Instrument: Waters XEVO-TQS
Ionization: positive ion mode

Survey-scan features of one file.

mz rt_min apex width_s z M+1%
736.553 3.10 2.7e7 17 - -
737.257 3.14 2.9e7 7 - -
832.882 3.14 2.6e7 7 - -
716.134 3.16 2.7e7 16 - -
612.313 3.18 2.7e7 17 - -
832.562 3.20 2.6e7 19 - -
832.818 3.24 2.7e7 14 - -
686.435 3.28 2.7e7 8 - -
712.550 3.29 2.7e7 42 - -
832.754 3.29 2.7e7 9 - -
833.074 3.33 2.7e7 22 - -
694.884 3.33 2.6e7 7 - -
694.756 3.35 2.8e7 26 - -
240.330 3.35 2.7e7 8 - -
694.692 3.37 3.1e7 63 - -
362.666 3.37 2.7e7 18 - -
716.070 3.45 2.8e7 6 - -
694.628 3.48 2.9e7 69 - -
459.775 3.48 2.8e7 7 - -
408.693 3.56 3.2e7 40 - -
832.754 3.56 2.8e7 16 - -
734.312 3.60 3.4e7 55 - -
585.237 3.60 2.8e7 10 - -
240.074 3.60 2.7e7 15 - -
535.885 3.66 4.5e7 50 - -
832.690 3.66 2.9e7 18 - -
584.981 3.66 2.8e7 8 - -
535.821 3.68 4.3e7 43 - -
536.205 3.68 4.1e7 46 - -
686.435 3.68 3.2e7 19 - -
832.242 3.68 2.9e7 34 - -
585.045 3.68 2.8e7 10 - -
536.077 3.69 4.6e7 90 - -
609.433 3.69 4.5e7 159 - -
612.313 3.69 4.0e7 35 - -
535.629 3.69 3.7e7 22 - -
612.441 3.69 3.1e7 14 - -
536.141 3.71 4.8e7 48 - -
535.757 3.71 4.4e7 35 - -
612.249 3.71 4.1e7 438 - -
535.565 3.71 3.9e7 21 - -
536.269 3.71 3.9e7 26 - -
334.692 3.71 3.3e7 111 - -
536.333 3.71 3.3e7 18 - -
832.626 3.71 2.9e7 27 - -
737.001 3.73 5.1e7 8 - -
737.193 3.73 4.6e7 6 - -
535.949 3.73 4.3e7 88 - -
736.553 3.73 3.8e7 5 - -
737.321 3.73 3.7e7 5 - -
612.377 3.73 3.4e7 25 - -
487.685 3.73 3.1e7 38 - -
736.873 3.75 4.7e7 8 - -
536.013 3.75 4.6e7 53 - -
736.617 3.75 4.4e7 7 - -
737.257 3.75 4.2e7 5 - -
736.680 3.75 4.2e7 8 - -
686.499 3.75 2.9e7 10 - -
535.693 3.77 4.1e7 37 - -
686.371 3.77 3.2e7 106 - -
760.235 3.77 2.9e7 47 - -
240.266 3.81 2.8e7 38 - -
362.666 3.83 2.9e7 10 - -
715.366 3.87 1.3e8 43 - -
715.430 3.87 1.2e8 42 - -
714.406 3.87 1.1e8 43 - -
715.814 3.87 1.0e8 42 - -
715.878 3.87 9.8e7 42 - -
715.942 3.87 9.5e7 43 - -
716.070 3.87 8.6e7 42 - -
714.342 3.87 6.7e7 40 - -
716.326 3.87 5.1e7 41 - -
716.454 3.87 3.8e7 13 - -
716.518 3.87 3.7e7 6 - -
715.238 3.88 1.3e8 45 - -
714.534 3.88 1.3e8 45 - -
715.302 3.88 1.3e8 43 - -
714.470 3.88 1.3e8 45 - -
715.494 3.88 1.1e8 42 - -
715.558 3.88 1.0e8 42 - -
715.686 3.88 9.6e7 42 - -
715.622 3.88 9.5e7 42 - -
715.750 3.88 9.3e7 41 - -
716.006 3.88 8.7e7 42 - -
716.134 3.88 8.6e7 41 - -
716.198 3.88 7.4e7 40 - -
716.262 3.88 6.7e7 42 - -
716.390 3.88 4.3e7 38 - -
832.946 3.96 2.8e7 6 - -
712.550 4.00 3.3e7 16 - -
734.312 4.21 3.0e7 14 - -
737.897 4.23 4.8e7 24 - -
409.397 4.23 3.3e7 11 - -
737.257 4.30 6.2e7 42 - -
736.553 4.30 5.3e7 79 - -
737.833 4.30 5.2e7 27 - -
737.705 4.30 5.2e7 29 - -
737.513 4.30 5.0e7 27 - -
738.089 4.30 4.9e7 26 - -
737.961 4.30 4.6e7 30 - -
738.345 4.30 3.6e7 10 - -
738.153 4.32 4.6e7 21 - -
694.692 4.32 3.2e7 6 - -
737.321 4.36 5.3e7 55 - -
737.449 4.36 4.7e7 34 - -
737.769 4.36 4.7e7 26 - -
737.641 4.36 4.6e7 27 - -
737.385 4.36 4.6e7 45 - -
736.488 4.36 4.5e7 41 - -
738.281 4.36 3.7e7 15 - -
694.756 4.36 3.3e7 14 - -
737.577 4.38 5.2e7 27 - -
738.025 4.38 4.8e7 25 - -
738.217 4.38 4.4e7 19 - -
712.550 4.38 3.6e7 46 - -
831.666 4.40 3.1e7 331 - -
734.312 4.47 3.1e7 34 - -
832.178 4.51 3.1e7 32 - -
694.756 4.53 2.9e7 19 - -
694.692 4.57 2.8e7 17 - -
536.013 4.59 2.9e7 18 - -
535.757 4.65 2.6e7 13 - -
535.821 4.67 2.6e7 13 - -
535.885 4.72 2.7e7 15 - -
686.371 4.74 3.2e7 69 - -
585.045 4.82 3.0e7 14 - -
832.818 4.82 2.8e7 18 - -
832.242 4.82 2.7e7 6 - -
832.754 4.86 2.7e7 15 - -
362.666 4.86 2.6e7 18 - -
832.882 4.93 2.7e7 23 - -
833.010 4.93 2.7e7 10 - -
334.692 4.95 2.8e7 50 - -
409.461 4.97 3.1e7 70 - -
831.602 4.97 2.8e7 7 - -
832.946 4.99 2.8e7 7 - -
612.313 5.03 2.9e7 30 - -
536.141 5.08 2.7e7 17 - -
686.435 5.10 2.9e7 7 - -
535.821 5.16 2.9e7 57 - -
694.756 5.18 2.8e7 6 - -
240.330 5.18 2.6e7 13 - -
832.690 5.27 2.6e7 15 - -
760.235 5.29 2.9e7 35 - -
832.946 5.33 2.7e7 11 - -
535.757 5.41 2.7e7 17 - -
694.692 5.43 3.1e7 73 - -
694.756 5.43 2.8e7 7 - -
832.818 5.43 2.6e7 14 - -
536.141 5.43 2.6e7 7 - -
831.602 5.46 2.9e7 25 - -
832.498 5.46 2.5e7 9 - -
334.692 5.50 2.9e7 13 - -
535.949 5.54 2.8e7 6 - -
712.550 5.56 3.0e7 16 - -
833.010 5.56 2.7e7 32 - -
536.077 5.56 2.7e7 25 - -
832.882 5.60 3.0e7 47 - -
832.242 5.60 2.7e7 13 - -
408.693 5.62 2.8e7 13 - -
536.141 5.66 2.7e7 11 - -
734.312 5.71 3.2e7 45 - -
832.498 5.71 2.6e7 8 - -
612.313 5.73 3.0e7 22 - -
694.756 5.75 2.9e7 31 - -
832.946 5.77 3.1e7 30 - -
712.550 5.85 2.7e7 5 - -
831.602 5.85 2.7e7 15 - -
694.884 5.85 2.6e7 19 - -
536.077 5.86 2.7e7 50 - -
716.198 5.88 2.7e7 11 - -
736.553 5.90 3.0e7 43 - -
487.685 5.92 2.9e7 16 - -
515.850 5.94 2.7e7 10 - -
832.818 5.98 2.7e7 17 - -
832.754 6.06 2.7e7 41 - -
831.602 6.11 2.8e7 16 - -
737.321 6.13 2.7e7 9 - -
240.202 6.13 2.6e7 16 - -
240.266 6.13 2.6e7 14 - -
535.885 6.15 2.8e7 34 - -
536.141 6.19 2.7e7 22 - -
760.235 6.21 2.8e7 15 - -
408.693 6.23 3.1e7 49 - -
694.692 6.23 3.1e7 118 - -
686.371 6.25 2.8e7 15 - -
536.205 6.25 2.6e7 14 - -
515.850 6.26 2.6e7 6 - -
694.820 6.30 2.7e7 17 - -
362.666 6.30 2.6e7 6 - -
832.498 6.30 2.6e7 11 - -
831.602 6.32 2.8e7 10 - -
612.313 6.32 2.6e7 17 - -
832.306 6.36 2.6e7 8 - -
535.757 6.36 2.6e7 9 - -
716.198 6.38 2.7e7 11 - -
686.435 6.42 2.7e7 11 - -
487.685 6.44 2.8e7 40 - -
832.818 6.44 2.6e7 13 - -
832.178 6.46 3.1e7 185 - -
535.885 6.51 2.8e7 34 - -
536.013 6.51 2.8e7 11 - -
612.313 6.51 2.6e7 11 - -
832.242 6.55 2.7e7 34 - -
240.074 6.57 3.1e7 16 - -
694.756 6.57 2.8e7 18 - -
535.821 6.57 2.8e7 30 - -
831.602 6.57 2.7e7 9 - -
240.266 6.59 2.7e7 14 - -
686.371 6.61 2.9e7 123 - -
736.553 6.61 2.9e7 14 - -
362.666 6.63 3.1e7 7 - -
240.138 6.63 2.7e7 13 - -
760.235 6.66 2.7e7 9 - -
833.074 6.66 2.6e7 7 - -
535.757 6.68 2.5e7 10 - -
694.884 6.72 2.8e7 8 - -
832.690 6.76 2.6e7 17 - -
716.134 6.80 2.9e7 17 - -
832.626 6.80 2.6e7 8 - -
734.312 6.82 2.9e7 13 - -
832.946 6.84 2.6e7 23 - -
362.666 6.84 2.5e7 6 - -
536.077 6.87 3.2e7 31 - -
457.727 6.87 3.2e7 6 - -
536.141 6.93 3.0e7 9 - -
831.602 6.97 2.6e7 16 - -
535.949 6.99 2.8e7 22 - -
832.818 7.03 2.7e7 25 - -
694.756 7.05 2.9e7 16 - -
832.562 7.05 2.6e7 15 - -
694.820 7.08 3.0e7 19 - -
734.312 7.16 3.2e7 6 - -
832.242 7.22 2.6e7 15 - -
240.074 7.25 2.7e7 13 - -
536.141 7.27 2.9e7 18 - -
694.756 7.33 2.9e7 35 - -
831.602 7.35 2.8e7 31 - -
833.010 7.35 2.7e7 6 - -
832.882 7.43 2.8e7 47 - -
487.685 7.48 2.9e7 47 - -
712.550 7.48 2.8e7 39 - -
737.321 7.56 2.8e7 23 - -
334.692 7.62 2.9e7 62 - -
536.013 7.65 2.8e7 85 - -
832.754 7.73 2.7e7 13 - -
734.312 7.75 3.2e7 39 - -
409.461 7.75 3.1e7 95 - -
716.134 7.75 3.1e7 65 - -
535.885 7.75 3.1e7 58 - -
536.141 7.75 2.7e7 10 - -
833.010 7.75 2.6e7 15 - -
716.198 7.75 2.6e7 7 - -
240.138 7.77 2.8e7 16 - -
535.757 7.77 2.7e7 31 - -
535.821 7.79 2.6e7 35 - -
536.077 7.81 2.7e7 32 - -
408.693 7.83 2.9e7 33 - -
457.727 7.83 2.8e7 8 - -
362.666 7.83 2.8e7 10 - -
831.602 7.84 2.6e7 13 - -
832.882 7.86 2.8e7 15 - -
712.550 7.90 2.8e7 35 - -
760.235 7.92 2.7e7 11 - -
612.313 7.96 2.6e7 48 - -
240.266 7.98 2.6e7 8 - -
536.141 8.05 2.8e7 23 - -
240.138 8.05 2.7e7 6 - -
832.242 8.05 2.6e7 15 - -
536.077 8.09 2.7e7 8 - -
362.666 8.09 2.7e7 15 - -
832.178 8.11 2.8e7 18 - -
832.882 8.13 3.0e7 23 - -
535.949 8.21 2.9e7 118 - -
737.321 8.21 2.5e7 11 - -
694.820 8.24 2.6e7 10 - -
535.693 8.26 2.7e7 8 - -
535.885 8.28 2.8e7 16 - -
760.235 8.36 2.5e7 9 - -
536.077 8.40 2.6e7 13 - -
686.435 8.45 2.6e7 7 - -
832.818 8.49 2.6e7 9 - -
833.010 8.49 2.5e7 13 - -
536.141 8.51 3.1e7 10 - -
487.685 8.51 3.0e7 38 - -
515.850 8.53 2.5e7 13 - -
712.550 8.57 2.9e7 10 - -
240.138 8.57 2.7e7 8 - -
832.946 8.57 2.6e7 15 - -
536.013 8.63 3.0e7 90 - -
694.692 8.63 2.9e7 18 - -
535.885 8.63 2.7e7 17 - -
694.884 8.63 2.6e7 8 - -
686.371 8.66 2.7e7 14 - -
734.312 8.72 3.3e7 47 - -
736.553 8.72 3.2e7 85 - -
832.242 8.72 2.7e7 17 - -
362.666 8.74 2.6e7 19 - -
760.171 8.76 2.9e7 15 - -
712.550 8.76 2.8e7 17 - -
832.626 8.76 2.6e7 22 - -
409.461 8.84 3.1e7 72 - -
334.692 8.84 2.9e7 34 - -
832.818 8.93 2.7e7 6 - -
832.562 8.93 2.6e7 14 - -
240.074 8.93 2.5e7 13 - -
535.885 8.95 2.7e7 10 - -
535.757 8.99 2.6e7 11 - -
408.693 9.01 3.3e7 104 - -
536.077 9.01 2.8e7 14 - -
535.821 9.03 2.9e7 21 - -
736.553 9.08 3.0e7 53 - -
612.313 9.14 2.8e7 45 - -
832.882 9.14 2.6e7 8 - -
240.266 9.14 2.5e7 9 - -
536.141 9.16 2.7e7 16 - -
712.550 9.18 2.8e7 30 - -
760.235 9.18 2.5e7 11 - -
694.820 9.18 2.5e7 6 - -
457.727 9.20 3.1e7 15 - -
694.756 9.20 2.7e7 53 - -
694.884 9.20 2.5e7 7 - -
832.626 9.22 2.6e7 22 - -
694.692 9.25 2.8e7 27 - -
737.321 9.27 2.7e7 10 - -
487.685 9.29 2.9e7 30 - -
240.330 9.31 2.6e7 11 - -
535.821 9.35 2.7e7 14 - -
832.242 9.44 2.6e7 11 - -
535.885 9.48 2.7e7 23 - -
334.692 9.62 2.9e7 30 - -
716.198 9.62 2.8e7 32 - -
832.818 9.65 2.6e7 31 - -
833.010 9.65 2.6e7 7 - -
457.727 9.67 2.9e7 19 - -
487.685 9.71 2.5e7 17 - -
832.882 9.75 2.6e7 18 - -
240.138 9.77 2.6e7 19 - -
240.074 9.81 2.6e7 8 - -
536.013 9.84 3.0e7 13 - -
240.202 9.86 2.8e7 10 - -
694.884 9.86 2.6e7 15 - -
536.141 9.90 2.7e7 11 - -
